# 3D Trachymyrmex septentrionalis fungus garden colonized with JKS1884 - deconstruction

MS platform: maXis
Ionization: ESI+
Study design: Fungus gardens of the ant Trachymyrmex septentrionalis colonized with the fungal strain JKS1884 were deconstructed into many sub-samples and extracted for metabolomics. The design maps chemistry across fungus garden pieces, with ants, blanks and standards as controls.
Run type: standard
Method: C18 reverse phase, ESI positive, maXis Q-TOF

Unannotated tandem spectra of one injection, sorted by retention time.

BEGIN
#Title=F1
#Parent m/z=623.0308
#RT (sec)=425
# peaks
125.9917 <3>
269.9365 <4>
287.9480 <5>
289.9427 <7>
291.9419 <4>
329.9587 <4>
331.9524 <13>
333.9477 <4>
351.9593 <8>
353.9514 <5>
373.9650 <3>
393.9710 <22>
395.9625 <4>
413.9763 <17>
415.9723 <12>
455.9863 <23>
457.9829 <7>
475.9909 <19>
477.9881 <37>
478.9822 <4>
540.0048 <100>
541.0070 <12>
558.0168 <33>
559.0215 <3>
623.0317 <85>
END

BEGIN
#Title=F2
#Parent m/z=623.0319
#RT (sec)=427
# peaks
125.9917 <4>
269.9385 <3>
287.9461 <5>
289.9404 <6>
290.9251 <4>
291.9376 <5>
311.9486 <4>
331.9520 <13>
333.9457 <4>
351.9575 <9>
353.9544 <4>
373.9653 <4>
391.9726 <4>
393.9696 <27>
395.9666 <4>
413.9768 <13>
415.9711 <16>
416.9621 <4>
455.9858 <21>
457.9819 <8>
475.9918 <27>
477.9877 <41>
478.9837 <5>
540.0061 <100>
541.0109 <10>
558.0173 <36>
559.0206 <4>
623.0326 <90>
END

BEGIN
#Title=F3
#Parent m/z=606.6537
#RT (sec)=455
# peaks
107.9671 <7>
137.0959 <9>
147.1162 <6>
184.1703 <6>
199.0289 <5>
199.0894 <5>
215.1473 <5>
267.2603 <9>
284.3286 <5>
298.3652 <7>
300.3286 <6>
307.8585 <6>
322.2176 <6>
323.3233 <10>
324.3240 <6>
333.2000 <6>
606.6564 <100>
END

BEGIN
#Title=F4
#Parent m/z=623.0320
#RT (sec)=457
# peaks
248.9805 <4>
287.9477 <4>
289.9406 <5>
290.9270 <4>
291.9378 <4>
329.9587 <5>
331.9550 <10>
351.9593 <9>
353.9521 <4>
393.9702 <20>
413.9762 <15>
415.9716 <14>
455.9866 <22>
457.9841 <8>
475.9928 <21>
477.9881 <35>
478.9845 <4>
540.0062 <100>
541.0094 <9>
558.0180 <28>
620.7097 <5>
623.0319 <92>
END

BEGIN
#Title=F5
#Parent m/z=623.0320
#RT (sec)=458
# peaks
204.9742 <4>
269.9368 <4>
274.9290 <3>
287.9466 <4>
289.9407 <8>
290.9260 <4>
329.9587 <4>
331.9540 <13>
333.9502 <4>
349.9642 <3>
351.9592 <9>
353.9551 <5>
371.9666 <4>
373.9621 <5>
391.9711 <4>
393.9711 <22>
395.9654 <5>
413.9767 <14>
415.9708 <13>
455.9882 <20>
457.9837 <6>
475.9938 <27>
477.9892 <34>
540.0059 <100>
541.0069 <10>
558.0165 <34>
620.7086 <4>
623.0319 <81>
END

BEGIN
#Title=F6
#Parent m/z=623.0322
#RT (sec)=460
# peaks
289.9439 <6>
290.9267 <5>
291.9380 <5>
309.9501 <4>
311.9451 <5>
329.9592 <5>
331.9529 <13>
333.9482 <4>
351.9573 <12>
353.9551 <6>
373.9617 <6>
393.9702 <27>
395.9657 <6>
411.9816 <3>
413.9756 <21>
415.9710 <14>
416.9594 <5>
455.9862 <23>
457.9807 <6>
475.9908 <27>
477.9881 <38>
478.9778 <5>
540.0052 <100>
541.0089 <13>
558.0148 <33>
559.0197 <4>
620.7088 <4>
623.0320 <83>
END

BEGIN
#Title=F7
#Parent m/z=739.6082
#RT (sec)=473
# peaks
120.9671 <12>
121.1033 <6>
133.1020 <5>
164.0071 <13>
165.1575 <6>
170.0356 <5>
176.9922 <6>
184.0752 <6>
185.0687 <6>
185.1352 <5>
216.9255 <5>
249.1057 <6>
261.0504 <5>
299.0696 <5>
321.2397 <5>
365.1524 <5>
381.3002 <100>
382.2995 <28>
453.2352 <5>
480.5497 <5>
498.3760 <7>
553.4325 <5>
599.4987 <9>
704.9952 <5>
725.4467 <5>
736.4376 <7>
736.6093 <8>
737.6297 <8>
END

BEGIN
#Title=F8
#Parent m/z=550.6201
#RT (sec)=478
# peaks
148.9861 <6>
192.0868 <5>
211.0965 <4>
242.2821 <7>
248.9921 <6>
267.2624 <10>
282.2599 <5>
282.3110 <7>
284.3382 <7>
296.3329 <63>
297.3346 <7>
298.3502 <5>
300.3280 <6>
300.9547 <5>
354.1392 <5>
372.7967 <5>
471.3139 <6>
477.8485 <6>
548.6006 <15>
548.6353 <7>
550.6221 <100>
END

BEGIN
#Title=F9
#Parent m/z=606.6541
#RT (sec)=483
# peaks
111.1230 <4>
115.1114 <4>
179.1516 <3>
267.2778 <4>
285.3394 <3>
298.3421 <5>
309.1234 <3>
323.3329 <3>
352.3914 <4>
376.8284 <3>
441.3257 <3>
604.4408 <3>
604.6736 <4>
606.6538 <100>
END

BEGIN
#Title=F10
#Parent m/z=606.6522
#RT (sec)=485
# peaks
123.1173 <4>
137.0998 <8>
171.1236 <3>
251.2357 <3>
267.2667 <12>
284.3329 <4>
295.2976 <6>
296.3340 <12>
314.2965 <3>
323.3378 <8>
334.0243 <3>
339.3677 <4>
352.3853 <4>
427.7453 <3>
604.6458 <6>
604.6842 <7>
606.6556 <100>
END

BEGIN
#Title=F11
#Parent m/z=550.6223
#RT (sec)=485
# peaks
113.1312 <6>
123.0700 <8>
139.1043 <6>
147.0818 <6>
197.1893 <6>
217.1242 <6>
240.2464 <6>
259.0856 <7>
267.2661 <27>
268.2696 <13>
268.3003 <9>
282.2990 <8>
284.3247 <10>
284.9381 <6>
296.3301 <56>
297.2954 <9>
297.3424 <6>
298.3430 <7>
352.3978 <7>
494.0013 <13>
501.0049 <8>
533.5829 <6>
534.6047 <18>
548.6144 <17>
550.6216 <100>
END

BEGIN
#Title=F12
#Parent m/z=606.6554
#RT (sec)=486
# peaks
117.0732 <5>
197.1049 <3>
198.0645 <3>
200.9521 <3>
216.9232 <3>
267.2723 <4>
280.3011 <3>
282.3248 <3>
284.3320 <7>
296.3015 <4>
296.3285 <7>
297.3349 <5>
323.3303 <11>
324.3351 <4>
325.3299 <4>
352.3904 <9>
359.0000 <3>
429.2625 <4>
433.2891 <4>
590.6447 <5>
604.6691 <6>
606.6542 <100>
END

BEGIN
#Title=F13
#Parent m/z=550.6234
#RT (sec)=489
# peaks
95.0874 <6>
124.0828 <4>
137.1285 <6>
177.0643 <4>
204.9744 <5>
229.0866 <5>
239.2363 <9>
243.2855 <4>
267.2763 <16>
282.2766 <8>
296.3289 <61>
319.0157 <5>
324.3698 <6>
355.1378 <5>
420.1285 <4>
488.2789 <4>
534.5938 <12>
548.0546 <5>
548.6135 <8>
550.6312 <100>
END

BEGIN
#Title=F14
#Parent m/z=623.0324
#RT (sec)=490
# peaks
245.9378 <4>
269.9374 <4>
287.9452 <5>
289.9431 <6>
290.9218 <4>
329.9611 <4>
331.9536 <11>
333.9494 <6>
351.9585 <11>
352.9463 <4>
353.9592 <5>
373.9623 <6>
393.9691 <24>
395.9651 <4>
413.9750 <14>
415.9717 <15>
416.9633 <5>
455.9872 <23>
457.9831 <7>
475.9964 <25>
477.9889 <47>
478.9875 <5>
540.0068 <100>
541.0092 <13>
558.0167 <36>
559.0172 <4>
620.7034 <17>
623.0328 <98>
END

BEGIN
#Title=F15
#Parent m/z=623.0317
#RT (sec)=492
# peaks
125.9927 <5>
274.9280 <4>
287.9447 <5>
289.9408 <7>
290.9257 <4>
291.9379 <5>
329.9624 <4>
331.9520 <15>
333.9506 <5>
351.9612 <9>
353.9555 <5>
393.9695 <23>
413.9757 <14>
415.9708 <8>
455.9870 <18>
457.9840 <5>
475.9926 <22>
477.9900 <34>
478.9806 <4>
540.0049 <99>
541.0070 <11>
558.0171 <32>
559.0212 <4>
620.7022 <13>
623.0312 <100>
END

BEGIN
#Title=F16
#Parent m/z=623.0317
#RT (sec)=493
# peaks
269.9366 <3>
287.9482 <5>
289.9438 <6>
290.9269 <4>
329.9554 <5>
331.9526 <11>
333.9534 <5>
351.9586 <9>
353.9533 <3>
373.9604 <5>
391.9781 <4>
393.9674 <22>
395.9666 <5>
413.9747 <14>
415.9741 <13>
455.9872 <19>
457.9852 <5>
475.9935 <20>
477.9893 <38>
540.0063 <100>
541.0099 <12>
558.0153 <30>
559.0217 <4>
620.7024 <19>
623.0319 <89>
END

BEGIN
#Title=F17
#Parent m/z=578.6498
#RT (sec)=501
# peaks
107.0880 <4>
133.0672 <4>
151.1111 <3>
185.8901 <3>
189.1241 <3>
209.0156 <3>
213.0006 <3>
261.0920 <3>
267.2733 <4>
268.2977 <3>
270.3134 <5>
271.3257 <3>
279.1072 <3>
284.3241 <6>
295.1199 <3>
295.2967 <3>
340.3853 <4>
353.1603 <4>
381.2890 <4>
490.2199 <3>
542.3654 <3>
562.6071 <4>
576.6420 <11>
578.6570 <100>
END

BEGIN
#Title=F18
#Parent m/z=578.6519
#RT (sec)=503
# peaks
111.0863 <4>
125.0637 <5>
147.1165 <4>
153.1267 <3>
173.0605 <5>
184.0701 <4>
264.1411 <4>
270.3182 <6>
272.2829 <4>
282.3141 <4>
284.3366 <4>
295.3068 <4>
296.2902 <7>
296.3329 <6>
305.2088 <4>
307.1779 <5>
323.3333 <5>
324.3697 <4>
326.3792 <7>
327.3857 <5>
340.4037 <4>
352.3935 <9>
353.3985 <6>
413.2221 <4>
413.3314 <5>
414.7116 <5>
576.6402 <8>
578.6564 <100>
END

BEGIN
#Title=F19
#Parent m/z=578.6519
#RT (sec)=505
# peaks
97.0988 <4>
109.1006 <3>
179.0333 <3>
184.9778 <3>
207.9978 <4>
265.0438 <4>
267.2682 <3>
269.3095 <4>
270.3203 <12>
272.2818 <3>
284.3295 <9>
295.3034 <8>
296.3268 <4>
297.2098 <4>
312.3767 <3>
323.3242 <5>
324.3613 <3>
326.3761 <7>
338.3813 <4>
343.0304 <3>
352.3922 <5>
355.1867 <3>
374.8393 <3>
410.3060 <3>
437.1843 <5>
563.6342 <3>
576.6444 <11>
578.6531 <100>
END

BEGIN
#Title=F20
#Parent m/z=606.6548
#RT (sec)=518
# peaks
95.0911 <3>
103.0563 <3>
149.1341 <3>
219.1710 <3>
267.2690 <11>
282.3182 <2>
284.3350 <5>
285.3104 <2>
285.8127 <2>
289.1045 <2>
291.0874 <2>
295.2941 <2>
296.3351 <3>
300.3336 <2>
323.3382 <4>
326.3690 <3>
340.3950 <3>
352.3985 <7>
356.3821 <3>
386.9517 <2>
389.2212 <2>
434.2861 <2>
473.3038 <2>
590.6561 <2>
603.4393 <2>
604.6581 <9>
604.8509 <2>
606.6560 <100>
END

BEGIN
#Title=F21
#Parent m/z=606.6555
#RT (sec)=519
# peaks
104.0662 <2>
174.1148 <2>
176.0582 <2>
184.9479 <2>
227.9879 <2>
267.2659 <9>
269.1845 <2>
270.3226 <2>
279.2455 <2>
284.3288 <6>
296.3325 <7>
323.3328 <9>
326.3807 <3>
328.3618 <2>
340.3920 <8>
347.2234 <2>
352.4037 <5>
353.3943 <2>
356.3910 <2>
383.2930 <2>
418.2258 <2>
437.1898 <2>
470.3655 <2>
590.6508 <3>
591.6835 <2>
604.6496 <6>
604.6882 <7>
606.6566 <100>
END

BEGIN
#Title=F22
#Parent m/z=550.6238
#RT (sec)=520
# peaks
97.1040 <2>
107.0834 <2>
133.1037 <3>
135.0843 <3>
139.1073 <2>
184.8907 <4>
209.0676 <2>
242.2868 <5>
267.2704 <17>
268.3033 <2>
270.3178 <3>
282.2763 <8>
282.3145 <3>
284.3268 <7>
286.3427 <4>
296.2628 <2>
296.3327 <27>
297.3354 <6>
299.3194 <3>
300.3248 <6>
356.3835 <9>
445.7847 <3>
493.9891 <2>
532.5752 <3>
534.6049 <7>
535.6106 <3>
548.6161 <10>
550.6277 <100>
END

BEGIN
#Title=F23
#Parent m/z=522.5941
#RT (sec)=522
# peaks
110.1025 <2>
186.0137 <2>
190.8969 <2>
198.0276 <3>
240.2705 <3>
268.2978 <2>
269.2947 <2>
270.3198 <6>
271.3241 <2>
282.3199 <2>
296.3242 <5>
381.2899 <3>
520.5876 <9>
522.5943 <100>
END

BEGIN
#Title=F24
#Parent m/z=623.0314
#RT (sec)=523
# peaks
125.9912 <4>
269.9387 <6>
289.9432 <8>
290.9298 <4>
300.2896 <4>
329.9584 <4>
331.9533 <12>
333.9478 <5>
349.9655 <4>
351.9601 <8>
393.9694 <19>
395.9663 <5>
413.9731 <12>
415.9731 <16>
455.9860 <17>
457.9800 <6>
475.9933 <24>
477.9896 <35>
478.9927 <4>
540.0062 <91>
541.0084 <12>
558.0168 <34>
559.0157 <4>
620.7062 <39>
623.0326 <100>
END

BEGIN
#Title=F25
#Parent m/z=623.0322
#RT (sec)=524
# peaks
245.9355 <4>
269.9370 <5>
274.9308 <4>
289.9434 <8>
290.9268 <4>
300.2897 <4>
331.9539 <10>
351.9598 <7>
353.9570 <5>
393.9713 <20>
413.9748 <11>
415.9733 <14>
455.9875 <18>
457.9835 <4>
475.9939 <19>
477.9887 <33>
478.9835 <4>
540.0059 <100>
541.0073 <11>
558.0171 <31>
620.7064 <40>
623.0330 <87>
END

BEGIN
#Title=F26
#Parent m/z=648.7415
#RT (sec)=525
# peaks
174.0120 <4>
177.1660 <4>
199.0546 <6>
211.0704 <5>
216.1903 <5>
275.1935 <4>
284.8054 <5>
323.3195 <4>
326.3099 <4>
326.3740 <5>
340.3515 <7>
340.4067 <5>
438.2714 <4>
449.3814 <4>
450.3601 <5>
504.3464 <5>
592.6802 <6>
594.6906 <5>
599.1378 <4>
646.7188 <21>
648.7390 <100>
END

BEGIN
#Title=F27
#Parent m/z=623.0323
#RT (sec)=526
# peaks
245.9397 <4>
269.9381 <5>
287.9470 <6>
289.9438 <7>
290.9263 <4>
291.9389 <6>
292.9298 <4>
311.9443 <5>
331.9521 <16>
349.9634 <4>
351.9591 <13>
353.9559 <4>
391.9765 <4>
393.9695 <22>
395.9671 <4>
413.9767 <15>
415.9733 <17>
455.9870 <23>
457.9806 <7>
475.9937 <27>
477.9893 <44>
478.9831 <5>
540.0062 <99>
541.0082 <14>
558.0178 <39>
559.0146 <5>
620.7064 <45>
623.0325 <100>
END

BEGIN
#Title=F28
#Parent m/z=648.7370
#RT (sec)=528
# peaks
134.9849 <4>
174.0379 <4>
193.0916 <5>
195.1104 <4>
230.1977 <4>
245.1331 <4>
270.3161 <4>
275.1212 <4>
284.3304 <8>
304.0721 <4>
338.2596 <4>
338.3738 <4>
340.3932 <7>
346.8133 <4>
401.8873 <3>
449.7009 <4>
466.3379 <5>
543.3294 <5>
646.6042 <3>
646.7159 <15>
648.7347 <100>
END

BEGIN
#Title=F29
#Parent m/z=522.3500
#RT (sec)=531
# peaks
181.1218 <20>
189.1140 <19>
195.1365 <24>
254.0445 <28>
254.2911 <18>
268.2994 <63>
270.3109 <72>
284.3270 <26>
296.3272 <40>
309.1085 <46>
310.0942 <19>
328.3574 <37>
365.1697 <27>
434.2767 <19>
441.8101 <19>
520.5846 <100>
END

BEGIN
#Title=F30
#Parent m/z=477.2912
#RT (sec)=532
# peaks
95.0863 <2>
131.0843 <1>
147.1166 <14>
148.1244 <1>
149.0211 <2>
153.0744 <3>
155.1471 <2>
177.0151 <2>
215.0334 <1>
228.0838 <2>
251.0515 <2>
252.8365 <1>
252.9951 <2>
253.0402 <100>
254.0458 <14>
271.0560 <8>
272.0537 <2>
309.0386 <2>
309.1044 <36>
310.1064 <13>
311.1520 <2>
327.1113 <7>
328.1132 <2>
365.1676 <19>
366.1406 <2>
366.1655 <2>
383.1802 <3>
421.2270 <3>
END

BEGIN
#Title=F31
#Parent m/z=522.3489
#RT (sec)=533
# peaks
179.1074 <15>
190.8981 <25>
247.8871 <13>
261.1749 <13>
268.3067 <46>
269.3010 <13>
270.2638 <14>
270.3196 <28>
282.3075 <25>
282.3442 <15>
290.8342 <13>
296.3359 <24>
297.3319 <15>
299.0598 <16>
300.8068 <14>
352.3841 <18>
365.1652 <18>
373.3396 <20>
403.2350 <14>
443.8340 <16>
481.2773 <13>
505.4361 <16>
506.5557 <38>
520.5786 <100>
END

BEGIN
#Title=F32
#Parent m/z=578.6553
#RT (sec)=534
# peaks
162.9054 <3>
185.8875 <2>
239.2388 <3>
263.1308 <2>
267.2610 <3>
268.2977 <4>
270.3175 <7>
282.2798 <2>
282.3112 <3>
284.3282 <5>
284.8199 <2>
295.3023 <5>
296.3016 <4>
296.3317 <10>
298.3096 <2>
299.3134 <3>
300.3287 <13>
310.3483 <2>
311.1437 <2>
323.3278 <4>
324.3608 <6>
326.3812 <5>
327.3679 <4>
352.3914 <5>
545.5184 <2>
562.6276 <2>
576.6501 <11>
578.6561 <100>
END

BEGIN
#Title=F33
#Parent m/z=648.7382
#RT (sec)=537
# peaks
123.1133 <6>
127.0654 <4>
179.1499 <4>
264.2583 <5>
268.1216 <5>
279.7690 <4>
284.8150 <5>
328.3186 <4>
340.3647 <4>
340.4014 <8>
367.1941 <5>
380.4188 <4>
383.3982 <4>
395.2423 <4>
483.3849 <4>
504.3874 <5>
520.3503 <5>
549.4763 <4>
589.3117 <5>
592.6588 <6>
606.6672 <5>
646.7167 <23>
648.7323 <100>
END

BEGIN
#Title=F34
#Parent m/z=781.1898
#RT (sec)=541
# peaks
145.1046 <6>
179.0282 <6>
184.0754 <44>
207.9943 <15>
213.1147 <6>
223.0704 <12>
224.0706 <7>
233.1368 <6>
275.2040 <10>
281.0513 <6>
282.0496 <9>
285.0107 <13>
299.0646 <8>
301.0607 <10>
355.0640 <8>
356.0719 <10>
357.0701 <6>
358.0601 <7>
359.0300 <12>
359.0765 <9>
361.0132 <7>
362.0166 <8>
373.0855 <6>
373.1151 <6>
427.2876 <7>
535.3160 <7>
617.5094 <6>
781.1897 <100>
END

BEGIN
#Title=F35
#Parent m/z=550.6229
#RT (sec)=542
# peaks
98.1062 <3>
107.9692 <2>
109.1029 <5>
120.9961 <2>
127.0577 <2>
211.2084 <4>
237.1098 <7>
239.2357 <5>
264.2721 <2>
267.2649 <24>
268.2759 <8>
270.3251 <4>
281.1824 <3>
282.2845 <3>
282.3059 <5>
284.3234 <5>
296.3314 <42>
297.3336 <9>
298.3445 <5>
300.3235 <10>
341.4221 <3>
356.3901 <22>
357.3869 <4>
494.0063 <3>
534.5973 <6>
548.0530 <3>
548.6151 <11>
550.6263 <100>
END

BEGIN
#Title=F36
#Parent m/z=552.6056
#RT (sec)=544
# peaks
239.0916 <3>
251.1254 <3>
267.2669 <39>
268.2685 <10>
268.3012 <5>
272.2923 <6>
282.3138 <12>
284.2911 <5>
284.3246 <11>
284.3531 <5>
294.3154 <3>
295.3268 <3>
296.3303 <67>
297.3329 <7>
298.3395 <6>
300.3221 <10>
324.3478 <5>
338.3799 <3>
346.9480 <3>
353.3604 <3>
356.3906 <24>
357.3908 <8>
372.1562 <3>
534.5967 <7>
535.6044 <3>
549.6203 <5>
550.6243 <100>
552.6049 <75>
END

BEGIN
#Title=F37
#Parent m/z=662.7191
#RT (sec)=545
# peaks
117.0914 <6>
122.8296 <6>
157.1061 <7>
163.1449 <5>
173.1579 <6>
183.1058 <9>
185.0491 <6>
190.8896 <6>
227.1270 <6>
235.1056 <5>
261.1330 <10>
267.1231 <15>
282.2872 <7>
284.2918 <6>
300.3272 <19>
324.3702 <6>
325.3293 <5>
340.3971 <6>
349.2726 <6>
351.3705 <5>
368.3467 <5>
437.1898 <6>
495.2741 <9>
499.2863 <6>
551.3254 <9>
622.0300 <7>
662.7147 <100>
END

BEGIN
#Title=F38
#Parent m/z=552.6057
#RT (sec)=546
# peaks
96.0901 <2>
152.1024 <2>
176.0699 <2>
239.2404 <3>
242.2863 <4>
265.2553 <2>
267.2678 <25>
268.2718 <5>
268.3023 <8>
273.2997 <3>
282.3127 <6>
283.3178 <2>
284.3351 <8>
296.3309 <48>
297.3321 <15>
298.3008 <2>
298.3451 <5>
300.3246 <10>
301.3307 <2>
310.3326 <2>
338.3815 <6>
356.3842 <27>
357.3880 <6>
486.2592 <2>
534.5984 <6>
549.6143 <2>
550.6259 <100>
552.6013 <53>
END

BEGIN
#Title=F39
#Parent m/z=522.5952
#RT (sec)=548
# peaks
123.0404 <2>
155.1454 <2>
184.8832 <2>
186.1501 <2>
221.1222 <2>
253.0438 <2>
261.1434 <2>
263.8732 <2>
268.2929 <4>
268.3188 <3>
269.3008 <3>
270.3180 <8>
271.3111 <2>
272.2872 <2>
282.3125 <3>
286.3123 <3>
296.3355 <3>
328.3571 <7>
356.3869 <3>
384.7735 <2>
392.3015 <2>
520.3320 <2>
520.5829 <10>
522.5945 <100>
END

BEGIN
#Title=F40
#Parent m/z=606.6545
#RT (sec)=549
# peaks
111.0896 <2>
267.0970 <2>
267.2649 <9>
268.2762 <4>
270.3181 <4>
282.3124 <3>
284.3283 <2>
295.3055 <3>
296.2999 <3>
296.3255 <6>
312.3671 <3>
323.3289 <9>
324.3306 <4>
338.3737 <3>
352.3871 <7>
354.3798 <2>
356.3879 <2>
370.2119 <2>
372.1640 <2>
381.2987 <2>
419.0968 <2>
433.3036 <5>
531.2450 <2>
590.6570 <2>
591.6594 <2>
591.7080 <2>
604.6611 <5>
606.6543 <100>
END

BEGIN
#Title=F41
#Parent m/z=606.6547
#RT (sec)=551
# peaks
109.0980 <2>
111.1211 <1>
173.1405 <2>
181.8689 <2>
219.1761 <2>
261.1552 <1>
267.2628 <11>
282.2866 <2>
282.3239 <2>
284.3263 <4>
296.3275 <5>
298.3502 <2>
300.3243 <4>
323.3293 <10>
324.3326 <3>
325.3338 <2>
338.3714 <3>
340.3950 <2>
341.3902 <2>
352.3886 <2>
356.3851 <2>
433.2981 <1>
590.6710 <2>
591.6731 <2>
603.4255 <2>
604.6312 <2>
604.6756 <5>
606.6538 <100>
END

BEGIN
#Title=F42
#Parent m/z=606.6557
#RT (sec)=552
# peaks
151.1491 <2>
179.1807 <2>
223.0311 <2>
266.2791 <2>
267.2642 <5>
268.2696 <3>
270.3177 <2>
284.3345 <4>
296.3293 <10>
298.3186 <3>
300.3164 <2>
323.3279 <10>
324.3180 <2>
326.3711 <4>
329.2557 <2>
329.3580 <2>
336.3571 <2>
338.3745 <3>
340.3910 <2>
341.3956 <4>
352.3939 <6>
354.3686 <2>
433.3071 <2>
443.0193 <2>
590.6600 <5>
591.6760 <2>
604.6719 <6>
606.6547 <100>
END

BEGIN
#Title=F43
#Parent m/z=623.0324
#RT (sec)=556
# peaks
245.9378 <4>
282.2771 <8>
287.9502 <4>
289.9427 <6>
290.0054 <4>
290.9237 <6>
291.9362 <4>
300.2898 <9>
300.3247 <6>
331.9562 <8>
351.9550 <4>
353.9541 <6>
373.9626 <5>
391.9713 <5>
393.9710 <25>
413.9754 <15>
415.9764 <11>
455.9860 <24>
456.9904 <4>
457.9808 <6>
475.9926 <17>
477.9894 <34>
478.9879 <5>
540.0063 <88>
541.0093 <16>
558.0170 <29>
620.7056 <96>
623.0322 <100>
END

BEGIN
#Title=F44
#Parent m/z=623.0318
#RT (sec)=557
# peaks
125.9927 <6>
245.9338 <6>
269.9383 <5>
282.2808 <8>
289.9406 <7>
290.9272 <4>
291.9388 <4>
300.2896 <9>
300.3275 <5>
331.9507 <13>
351.9574 <11>
353.9563 <6>
373.9586 <6>
393.9711 <23>
411.9832 <5>
413.9748 <13>
415.9710 <15>
455.9874 <19>
457.9908 <6>
475.9953 <20>
477.9865 <37>
519.9999 <4>
540.0060 <100>
541.0115 <12>
558.0168 <27>
559.0214 <5>
620.7050 <97>
623.0339 <91>
END

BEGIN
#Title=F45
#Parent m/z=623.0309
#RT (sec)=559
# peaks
248.9816 <4>
269.9359 <5>
282.2782 <8>
287.9472 <4>
289.9425 <7>
290.9263 <6>
292.9232 <4>
300.2897 <9>
329.9544 <6>
331.9523 <11>
333.9484 <4>
351.9591 <9>
352.9462 <4>
353.9583 <4>
391.9778 <3>
393.9688 <16>
395.9643 <5>
413.9758 <13>
415.9723 <14>
455.9841 <20>
457.9839 <5>
475.9913 <25>
477.9886 <34>
540.0065 <84>
541.0073 <8>
558.0147 <29>
620.7070 <100>
623.0320 <90>
END

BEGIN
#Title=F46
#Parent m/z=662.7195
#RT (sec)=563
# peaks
109.0990 <7>
263.1938 <6>
300.3239 <29>
310.3364 <6>
323.3295 <19>
338.3474 <6>
338.3756 <6>
340.3637 <9>
352.3911 <6>
356.3913 <9>
363.1793 <6>
368.3739 <6>
371.1599 <6>
495.2689 <10>
563.5206 <6>
608.4368 <6>
622.0175 <7>
660.6162 <7>
662.7161 <100>
END

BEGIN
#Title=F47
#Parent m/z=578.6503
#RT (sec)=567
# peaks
184.1899 <3>
197.1915 <2>
212.2398 <3>
223.0865 <3>
225.9655 <2>
239.2373 <5>
257.1806 <3>
267.2714 <3>
268.2942 <4>
270.3071 <11>
295.3041 <3>
296.3286 <5>
300.3279 <23>
312.3322 <4>
323.3339 <3>
324.3607 <12>
326.3091 <2>
326.3764 <8>
327.3493 <2>
340.3992 <3>
352.3804 <4>
352.4165 <2>
354.3653 <4>
468.8550 <3>
562.6359 <3>
575.3892 <2>
576.6435 <21>
578.6536 <100>
END

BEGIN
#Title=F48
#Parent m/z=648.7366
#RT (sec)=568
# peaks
158.9628 <3>
201.1645 <3>
203.0639 <4>
238.1116 <3>
269.2886 <3>
281.2533 <3>
282.3197 <3>
305.1077 <4>
324.2157 <3>
324.3539 <3>
329.3706 <3>
338.3248 <3>
338.3907 <3>
340.3886 <4>
341.4029 <4>
366.9787 <3>
398.4025 <3>
592.6843 <4>
646.7222 <13>
648.7345 <100>
END

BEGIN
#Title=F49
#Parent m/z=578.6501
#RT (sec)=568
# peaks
111.1203 <6>
124.1216 <3>
149.1309 <5>
196.2056 <3>
256.2911 <3>
258.2767 <3>
267.1150 <3>
268.2978 <7>
269.3010 <3>
270.3147 <6>
271.3094 <3>
282.3075 <3>
284.3310 <3>
285.3427 <2>
295.2976 <4>
296.3069 <3>
296.3336 <9>
297.3315 <4>
300.3266 <19>
301.3301 <5>
312.3614 <3>
324.3594 <9>
326.3766 <4>
327.3790 <5>
340.3913 <3>
576.6048 <4>
576.6515 <7>
578.6562 <100>
END

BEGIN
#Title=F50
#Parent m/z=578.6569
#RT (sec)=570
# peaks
216.2183 <3>
239.2337 <5>
267.2678 <5>
268.2999 <4>
270.3120 <3>
282.2793 <3>
282.3128 <6>
284.3283 <5>
285.3460 <2>
295.2940 <4>
296.3230 <4>
296.3439 <5>
297.3482 <3>
298.3259 <2>
300.3265 <29>
301.3338 <2>
323.3281 <3>
324.3623 <9>
326.3381 <4>
326.3725 <12>
327.3746 <2>
337.3531 <2>
340.3911 <2>
352.3957 <2>
562.6326 <3>
575.4115 <2>
576.6483 <8>
578.6546 <100>
END

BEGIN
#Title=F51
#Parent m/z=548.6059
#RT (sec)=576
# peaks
98.0986 <22>
109.0959 <20>
181.0475 <17>
242.2885 <35>
249.1838 <17>
267.2645 <100>
268.2687 <43>
269.9364 <19>
282.3144 <27>
284.3235 <71>
294.2694 <19>
296.3289 <91>
298.3519 <18>
299.3327 <21>
300.3372 <41>
356.3879 <59>
396.4070 <17>
441.1713 <21>
535.8102 <18>
END
